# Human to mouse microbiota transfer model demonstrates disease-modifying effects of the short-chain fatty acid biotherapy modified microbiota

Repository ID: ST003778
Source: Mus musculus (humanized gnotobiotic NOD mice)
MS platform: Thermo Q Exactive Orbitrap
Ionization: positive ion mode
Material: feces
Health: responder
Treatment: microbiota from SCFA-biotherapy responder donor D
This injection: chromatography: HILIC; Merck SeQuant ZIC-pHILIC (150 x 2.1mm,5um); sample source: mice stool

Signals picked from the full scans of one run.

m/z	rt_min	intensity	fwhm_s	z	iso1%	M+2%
214.1459	19.88	1.2e6	28	-	-	-
248.1429	19.90	1.6e6	31	-	-	-
280.1398	19.90	1.4e6	35	-	-	-
212.1611	19.90	1.3e6	30	-	-	-
428.2149	19.91	2.5e6	25	1	28	-
401.2402	19.91	1.4e6	21	-	-	-
327.1678	19.91	1.4e6	13	-	-	-
128.9537	19.91	1.1e6	81	-	-	-
260.1973	19.93	3.2e6	17	1	12	-
240.1455	19.93	1.3e6	26	-	-	-
271.1656	19.94	3.9e6	40	-	-	-
231.1344	19.94	1.4e6	26	-	-	-
387.2493	19.94	1.2e6	28	-	-	-
302.1870	19.96	1.2e6	27	-	-	-
228.1434	19.98	3.8e6	30	1	11	-
136.0971	19.99	3.6e6	29	-	-	-
255.1458	19.99	1.7e6	17	1	20	-
139.1233	19.99	1.2e6	27	-	-	-
237.1603	20.02	3.5e6	35	-	-	-
290.1506	20.02	1.8e6	23	-	-	-
231.1708	20.02	1.6e6	19	-	-	-
147.1131	20.04	4.6e6	26	-	-	-
207.1134	20.04	2.2e6	34	-	-	-
308.1973	20.04	2.1e6	33	1	21	-
407.2296	20.04	1.8e6	26	-	-	-
260.1495	20.04	1.3e6	38	-	-	-
179.0926	20.05	2.4e6	18	-	-	-
267.1343	20.05	1.5e6	27	-	-	-
284.1974	20.05	1.1e6	24	-	-	-
435.2604	20.09	1.9e6	21	-	-	-
350.1707	20.09	1.5e6	22	-	-	-
369.2147	20.09	1.4e6	19	-	-	-
206.1392	20.09	1.2e6	25	-	-	-
138.1120	20.10	3.1e6	18	-	-	-
257.1616	20.10	1.4e6	17	-	-	-
332.1977	20.12	1.2e6	74	-	-	-
357.1780	20.13	5.4e6	24	1	20	-
370.2336	20.13	3.6e6	23	1	26	-
292.1873	20.13	1.8e6	18	-	-	-
405.2502	20.13	1.6e6	22	-	-	-
338.2075	20.16	2.4e6	36	-	-	-
348.1922	20.18	4.4e6	23	1	23	-
361.1971	20.20	4.2e6	25	-	-	-
537.2455	20.20	3.2e6	14	1	32	-
393.1694	20.20	2.5e6	21	-	-	-
449.2402	20.21	5.1e6	17	-	-	-
466.2750	20.21	1.9e6	11	-	-	-
381.2501	20.23	1.6e6	16	-	-	-
256.1658	20.24	3.4e6	26	-	-	-
367.1864	20.24	1.9e6	13	-	-	-
373.1753	20.24	1.9e6	16	-	-	-
303.1674	20.24	1.7e6	13	-	-	-
351.2503	20.24	1.5e6	9	-	-	-
352.1870	20.24	1.2e6	12	-	-	-
380.1819	20.26	5.8e6	16	1	23	-
465.2713	20.26	5.7e6	12	-	-	-
264.1713	20.26	4.5e6	23	1	26	-
188.1763	20.26	3.2e6	272	-	-	-
336.1920	20.26	3.2e6	26	-	-	-
215.6553	20.26	3.1e6	14	-	-	-
248.6354	20.26	1.5e6	17	-	-	-
246.1343	20.26	1.4e6	22	-	-	-
182.1291	20.26	1.2e6	9	-	-	-
329.1707	20.26	1.2e6	20	-	-	-
285.1600	20.26	1.2e6	7	-	-	-
393.2224	20.27	2.5e6	34	-	-	-
286.1765	20.27	1.6e6	13	-	-	-
234.0776	20.29	2.9e6	127	-	-	-
137.1076	20.29	2.8e6	25	-	-	-
155.1180	20.29	2.5e6	22	-	-	-
392.2173	20.29	1.8e6	14	-	-	-
374.2042	20.29	1.4e6	14	-	-	-
463.2038	20.29	1.3e6	9	-	-	-
404.1344	20.31	2.4e6	16	-	-	-
301.1758	20.31	2.1e6	29	-	-	-
152.1496	20.31	1.8e6	3	-	-	-
158.6154	20.31	1.3e6	8	-	-	-
179.1182	20.32	2.6e6	57	-	-	-
166.1079	20.32	1.7e6	12	-	-	-
358.1983	20.32	1.6e6	11	-	-	-
276.7284	20.32	1.5e6	5	-	-	-
310.1892	20.32	1.5e6	9	-	-	-
313.1760	20.32	1.2e6	45	-	-	-
398.1925	20.34	4.0e6	15	-	-	-
236.1498	20.34	3.6e6	14	-	-	-
239.1588	20.34	3.2e6	16	-	-	-
369.0972	20.34	2.4e6	9	-	-	-
326.1715	20.34	2.3e6	6	-	-	-
281.1499	20.34	2.1e6	18	-	-	-
263.1610	20.34	1.8e6	11	-	-	-
283.1849	20.34	1.8e6	16	-	-	-
295.1658	20.34	1.7e6	19	-	-	-
366.2024	20.34	1.4e6	21	-	-	-
425.2138	20.34	1.2e6	27	-	-	-
311.1606	20.35	1.6e6	12	-	-	-
341.1709	20.35	1.4e6	21	-	-	-
450.2447	20.35	1.3e6	19	-	-	-
224.1761	20.37	1.8e6	17	-	-	-
228.1336	20.37	1.3e6	8	-	-	-
187.1447	20.37	1.2e6	12	-	-	-
341.2630	20.38	4.5e6	198	-	-	-
152.1142	20.38	3.5e6	8	-	-	-
391.2343	20.38	3.5e6	24	-	-	-
199.1448	20.38	1.8e6	5	-	-	-
419.2279	20.38	1.8e6	10	-	-	-
398.2284	20.38	1.4e6	7	-	-	-
338.2213	20.40	4.5e6	13	-	-	-
245.1859	20.40	3.5e6	17	-	-	-
200.1891	20.40	3.2e6	11	-	-	-
194.1182	20.40	2.1e6	185	-	-	-
276.1699	20.40	1.7e6	22	-	-	-
199.1810	20.41	2.9e6	7	-	-	-
143.6096	20.41	1.8e6	7	-	-	-
295.1848	20.43	2.2e6	15	-	-	-
254.1588	20.45	3.5e6	22	-	-	-
296.1607	20.45	2.6e6	20	-	-	-
365.2397	20.45	2.2e6	13	-	-	-
114.1277	20.45	1.5e6	18	-	-	-
340.2188	20.45	1.2e6	7	-	-	-
128.6230	20.46	3.6e6	14	-	-	-
364.2449	20.46	3.1e6	13	-	-	-
152.1442	20.46	3.1e6	15	-	-	-
445.2416	20.48	2.5e6	17	-	-	-
292.6527	20.48	2.0e6	18	-	-	-
316.1990	20.48	1.6e6	11	-	-	-
151.5953	20.49	3.4e6	9	-	-	-
306.1818	20.51	1.4e6	12	-	-	-
92.0426	20.51	1.3e6	17	-	-	-
366.2024	20.52	2.0e6	9	-	-	-
398.2283	20.52	1.5e6	13	-	-	-
167.1183	20.52	1.1e6	11	-	-	-
312.1917	20.54	5.0e6	29	1	17	-
151.6549	20.54	3.4e6	20	-	-	-
152.1478	20.54	2.6e6	7	-	-	-
151.6603	20.54	2.6e6	6	-	-	-
421.2448	20.54	1.9e6	23	-	-	-
355.1867	20.54	1.6e6	24	-	-	-
228.1796	20.54	1.5e6	9	-	-	-
317.1500	20.54	1.2e6	10	-	-	-
340.1394	20.55	1.5e6	17	-	-	-
162.9295	20.55	1.3e6	8	-	-	-
149.1076	20.57	2.5e6	47	-	-	-
357.2501	20.57	2.0e6	13	-	-	-
437.2037	20.57	2.0e6	14	-	-	-
295.1658	20.57	1.6e6	16	-	-	-
402.2339	20.57	1.6e6	11	-	-	-
286.1763	20.57	1.4e6	8	-	-	-
288.2287	20.57	1.4e6	8	-	-	-
153.1026	20.59	4.8e6	23	-	-	-
327.1913	20.59	3.2e6	21	-	-	-
217.1550	20.59	2.6e6	13	-	-	-
179.1292	20.59	1.8e6	16	-	-	-
200.1288	20.59	1.2e6	15	-	-	-
576.2558	20.59	1.2e6	12	-	-	-
451.2559	20.60	3.5e6	13	1	25	-
315.1551	20.60	3.5e6	74	-	-	-
104.0949	20.62	1.2e6	7	-	-	-
272.1728	20.63	2.0e6	13	-	-	-
104.0998	20.63	1.4e6	12	-	-	-
267.1344	20.63	1.3e6	27	-	-	-
367.1859	20.63	1.2e6	14	-	-	-
293.1604	20.65	2.6e6	17	-	-	-
228.1338	20.65	1.6e6	14	-	-	-
384.2123	20.66	3.0e6	25	-	-	-
324.1918	20.68	2.9e6	41	-	-	-
356.1818	20.68	2.1e6	29	-	-	-
409.2451	20.68	1.4e6	19	-	-	-
379.2339	20.68	1.3e6	15	-	-	-
341.2189	20.70	6.2e6	13	1	19	-
345.1657	20.70	1.6e6	37	-	-	-
159.6233	20.70	1.6e6	14	-	-	-
369.2142	20.70	1.3e6	10	-	-	-
314.1599	20.70	1.2e6	20	-	-	-
316.1864	20.71	3.0e6	13	-	-	-
281.1500	20.71	2.0e6	23	-	-	-
251.1395	20.71	1.7e6	17	-	-	-
229.1187	20.71	1.7e6	21	-	-	-
104.1157	20.71	1.4e6	18	-	-	-
104.1184	20.71	1.4e6	6	-	-	-
338.2071	20.71	1.3e6	16	-	-	-
261.1449	20.73	1.3e6	21	-	-	-
407.2293	20.74	3.7e6	14	-	-	-
310.1766	20.74	3.0e6	27	-	-	-
359.2011	20.74	2.7e6	26	-	-	-
364.1870	20.74	1.5e6	36	-	-	-
416.2040	20.76	4.7e6	18	1	17	-
250.1557	20.76	3.8e6	17	-	-	-
147.1132	20.76	3.0e6	21	-	-	-
481.2144	20.76	1.8e6	17	-	-	-
117.5839	20.76	1.5e6	16	-	-	-
322.1764	20.77	2.3e6	46	1	28	-
120.1022	20.77	1.7e6	18	-	-	-
361.1760	20.77	1.5e6	17	-	-	-
233.1502	20.77	1.2e6	20	-	-	-
258.1550	20.79	6.3e6	22	-	-	-
316.1618	20.79	2.5e6	24	-	-	-
355.2064	20.79	2.0e6	22	-	-	-
265.1750	20.79	1.4e6	19	-	-	-
326.1714	20.79	1.2e6	21	-	-	-
274.1399	20.81	1.1e6	46	-	-	-
200.1400	20.82	4.0e6	22	-	-	-
130.0866	20.82	2.7e6	36	-	-	-
117.1025	20.82	2.3e6	20	-	-	-
278.1869	20.82	1.5e6	29	-	-	-
374.2371	20.82	1.3e6	278	-	-	-
204.1547	20.84	5.4e6	15	-	-	-
273.1571	20.85	1.2e6	23	-	-	-
355.2343	20.88	4.5e6	12	1	22	-
413.2519	20.88	4.1e6	16	1	24	-
370.1975	20.88	2.9e6	32	-	-	-
301.1883	20.88	2.5e6	23	-	-	-
272.1972	20.88	2.5e6	18	-	-	-
371.1815	20.88	1.8e6	43	-	-	-
100.0758	20.88	1.2e6	18	-	-	-
392.1902	20.90	5.6e6	17	1	16	-
283.1656	20.90	3.8e6	33	-	-	-
431.2621	20.90	2.8e6	15	1	28	-
344.1900	20.90	1.1e6	7	-	-	-
382.1978	20.92	4.8e6	25	-	-	-
280.1661	20.92	2.7e6	17	-	-	-
336.1736	20.92	1.4e6	19	-	-	-
270.1445	20.95	5.2e6	15	-	-	-
165.1027	20.95	2.1e6	67	-	-	-
402.2213	20.95	2.1e6	19	-	-	-
258.1817	20.95	1.2e6	24	-	-	-
272.1612	20.95	1.2e6	19	-	-	-
301.1396	20.96	5.4e6	22	-	-	-
123.0919	20.96	5.3e6	39	1	11	-
347.1820	20.96	4.7e6	14	-	-	-
352.1871	20.96	4.2e6	24	-	-	-
287.6696	20.96	2.6e6	19	-	-	-
255.6560	20.96	1.9e6	10	-	-	-
527.2360	20.96	1.8e6	13	-	-	-
417.2461	20.96	1.5e6	15	-	-	-
228.1703	20.96	1.4e6	23	-	-	-
203.1034	20.96	1.2e6	26	-	-	-
323.1601	20.96	1.2e6	19	-	-	-
266.1490	20.98	6.1e6	12	-	-	-
343.1866	20.98	5.5e6	23	-	-	-
138.1120	20.98	3.2e6	7	-	-	-
216.1348	20.98	2.3e6	15	-	-	-
341.1709	20.98	2.1e6	35	-	-	-
303.1686	20.98	1.6e6	16	-	-	-
150.1128	20.98	1.5e6	23	-	-	-
327.2039	20.99	2.8e6	8	-	-	-
288.0937	21.01	4.0e6	52	-	-	-
362.2041	21.01	3.6e6	16	-	-	-
224.1308	21.01	3.2e6	18	2	34	-
224.1404	21.01	2.5e6	16	-	-	-
399.1756	21.01	1.3e6	18	-	-	-
444.2341	21.01	1.2e6	12	-	-	-
391.2165	21.03	1.5e6	17	-	-	-
443.2508	21.03	1.2e6	12	-	-	-
373.1967	21.04	2.4e6	12	-	-	-
265.1179	21.04	1.7e6	19	-	-	-
263.1394	21.04	1.3e6	37	-	-	-
455.2437	21.04	1.3e6	12	-	-	-
97.9915	21.06	5.0e6	179	-	-	-
209.1291	21.07	6.1e6	26	-	-	-
429.2464	21.09	4.5e6	18	1	24	-
288.1639	21.10	2.9e6	18	-	-	-
262.1556	21.10	2.4e6	40	1	22	-
309.1664	21.12	4.1e6	18	-	-	-
297.1447	21.12	2.4e6	29	1	21	-
335.1727	21.12	1.5e6	14	-	-	-
366.1859	21.13	3.0e6	22	-	-	-
398.1923	21.13	2.9e6	30	1	22	-
325.1888	21.13	2.1e6	17	-	-	-
384.2253	21.13	1.8e6	11	-	-	-
353.1856	21.13	1.2e6	20	-	-	-
286.6618	21.15	1.9e6	15	-	-	-
265.1124	21.15	1.7e6	26	-	-	-
374.1924	21.18	4.7e6	14	1	24	-
340.1874	21.18	4.7e6	14	1	20	-
383.1940	21.18	2.9e6	17	-	-	-
244.1657	21.18	1.9e6	19	-	-	-
338.1714	21.18	1.5e6	25	-	-	-
284.1601	21.18	1.2e6	29	-	-	-
166.1079	21.20	5.7e6	21	-	-	-
244.1383	21.20	3.6e6	30	1	14	-
425.1920	21.20	2.7e6	24	-	-	-
386.1923	21.20	2.6e6	20	-	-	-
317.0976	21.20	2.4e6	17	-	-	-
239.1197	21.20	1.3e6	17	-	-	-
106.0865	21.21	1.3e6	23	-	-	-
324.1564	21.24	1.8e6	17	-	-	-
327.1555	21.24	1.2e6	40	-	-	-
266.1611	21.26	5.9e6	15	1	12	-
136.0972	21.26	4.8e6	22	-	-	-
368.1819	21.26	3.1e6	17	1	29	-
202.1445	21.26	2.3e6	25	-	-	-
92.0708	21.26	1.8e6	23	-	-	-
377.1927	21.26	1.5e6	35	-	-	-
296.1604	21.26	1.5e6	19	1	23	-
347.1946	21.28	3.6e6	23	1	18	-
417.1860	21.28	2.7e6	21	1	25	-
330.1664	21.28	1.8e6	14	-	-	-
230.1502	21.29	1.6e6	20	-	-	-
404.2027	21.31	2.0e6	12	-	-	-
387.1759	21.34	1.3e6	19	-	-	-
279.1552	21.35	2.3e6	25	-	-	-
416.1556	21.35	2.1e6	18	-	-	-
330.1751	21.35	1.6e6	10	-	-	-
442.1997	21.35	1.5e6	12	1	30	-
357.1658	21.35	1.2e6	32	-	-	-
359.1815	21.37	3.7e6	34	-	-	-
256.1387	21.37	2.0e6	39	-	-	-
437.2248	21.37	1.9e6	19	-	-	-
188.1399	21.37	1.6e6	19	-	-	-
275.1507	21.37	1.6e6	24	-	-	-
327.2032	21.39	4.2e6	18	1	18	-
191.1397	21.39	1.3e6	12	-	-	-
360.1814	21.42	1.3e6	9	-	-	-
341.1340	21.42	1.2e6	14	-	-	-
214.1553	21.43	2.0e6	17	-	-	-
331.1497	21.43	1.8e6	16	-	-	-
407.2028	21.43	1.7e6	14	-	-	-
115.0868	21.43	1.5e6	12	-	-	-
228.1460	21.45	1.4e6	14	-	-	-
377.1187	21.45	1.3e6	13	-	-	-
116.0708	21.48	5.3e6	14	-	-	-
285.1449	21.48	4.0e6	66	-	-	-
195.1135	21.48	3.9e6	29	-	-	-
229.1662	21.48	2.9e6	17	-	-	-
389.1921	21.50	3.1e6	18	1	23	-
236.1763	21.50	2.8e6	19	-	-	-
237.1240	21.50	2.2e6	28	-	-	-
132.1022	21.50	2.1e6	22	-	-	-
454.2037	21.51	2.0e6	36	-	-	-
259.1406	21.53	2.9e6	15	-	-	-
405.1869	21.53	1.3e6	33	-	-	-
318.1779	21.54	2.6e6	15	-	-	-
290.1550	21.54	1.7e6	17	-	-	-
242.1615	21.54	1.3e6	14	-	-	-
182.1029	21.57	5.1e6	45	-	-	-
177.1235	21.57	1.5e6	15	-	-	-
303.1914	21.59	1.3e6	13	-	-	-
399.1884	21.61	3.9e6	16	1	21	-
238.1357	21.61	3.8e6	13	-	-	-
329.1520	21.61	3.6e6	15	1	32	-
197.1291	21.62	5.3e6	27	-	-	-
123.0406	21.62	4.2e6	394	-	-	-
276.1561	21.62	3.8e6	52	-	-	-
186.1243	21.62	3.5e6	15	1	11	-
393.1874	21.62	2.2e6	17	-	-	-
375.1755	21.62	2.1e6	37	-	-	-
311.1413	21.62	1.9e6	15	-	-	-
406.1332	21.62	1.8e6	14	-	-	-
141.1138	21.62	1.6e6	94	-	-	-
316.1877	21.62	1.4e6	12	-	-	-
419.2153	21.62	1.2e6	14	1	22	-
193.1193	21.62	1.1e6	11	-	-	-
343.1982	21.64	4.6e6	16	1	22	-
259.1766	21.64	1.1e6	12	-	-	-
252.1347	21.67	4.4e6	14	1	13	-
274.1396	21.67	2.3e6	33	-	-	-
167.1183	21.68	5.2e6	18	1	12	-
423.1981	21.68	2.8e6	13	1	26	-
211.1447	21.68	2.3e6	18	-	-	-
481.2038	21.68	1.2e6	17	-	-	-
192.6164	21.70	1.2e6	14	-	-	-
130.0865	21.72	5.0e6	13	-	-	-
363.1764	21.73	4.2e6	32	-	-	-
144.1023	21.73	2.2e6	15	1	10	-
254.1503	21.73	2.0e6	16	-	-	-
260.1495	21.73	1.3e6	37	1	18	-
181.1341	21.75	5.7e6	19	1	14	-
97.9915	21.75	4.9e6	87	-	-	-
162.0765	21.75	4.4e6	31	1	7	-
139.0182	21.76	3.5e6	381	-	-	-
354.1818	21.76	2.9e6	59	-	-	-
259.1292	21.78	6.0e6	22	1	14	-
376.1720	21.78	3.7e6	17	1	16	-
117.1025	21.78	2.6e6	20	-	-	-
175.1446	21.78	1.6e6	18	-	-	-
216.1348	21.88	2.4e6	22	-	-	-
214.1084	21.89	1.4e6	21	-	-	-
135.0919	21.91	2.1e6	48	-	-	-
349.1609	21.94	5.8e6	19	1	16	-
234.1342	21.94	5.5e6	34	1	11	3
219.1344	21.94	4.2e6	28	1	10	4
189.1352	21.99	4.3e6	20	1	8	-
423.1244	22.07	1.7e6	17	1	24	-
271.1292	22.07	1.3e6	38	-	-	-
439.1930	22.08	3.2e6	13	1	21	8
215.1506	22.08	1.2e6	20	-	-	-
337.1719	22.15	3.1e6	14	1	17	-
275.1719	22.15	2.1e6	17	1	11	-
229.1299	22.18	1.5e6	20	2	24	-
191.0771	22.18	1.4e6	16	-	-	-
129.1025	22.19	3.8e6	17	1	16	-
288.0937	22.19	3.1e6	22	-	-	-
191.1032	22.21	3.4e6	15	-	-	-
148.1103	22.21	1.3e6	12	-	-	-
169.0953	22.22	5.3e6	17	1	8	-
358.2009	22.22	3.2e6	17	1	14	-
155.1274	22.22	2.6e6	14	-	-	-
226.0869	22.22	1.7e6	17	1	10	-
254.1616	22.22	1.3e6	46	1	13	12
319.1640	22.27	2.4e6	15	1	17	-
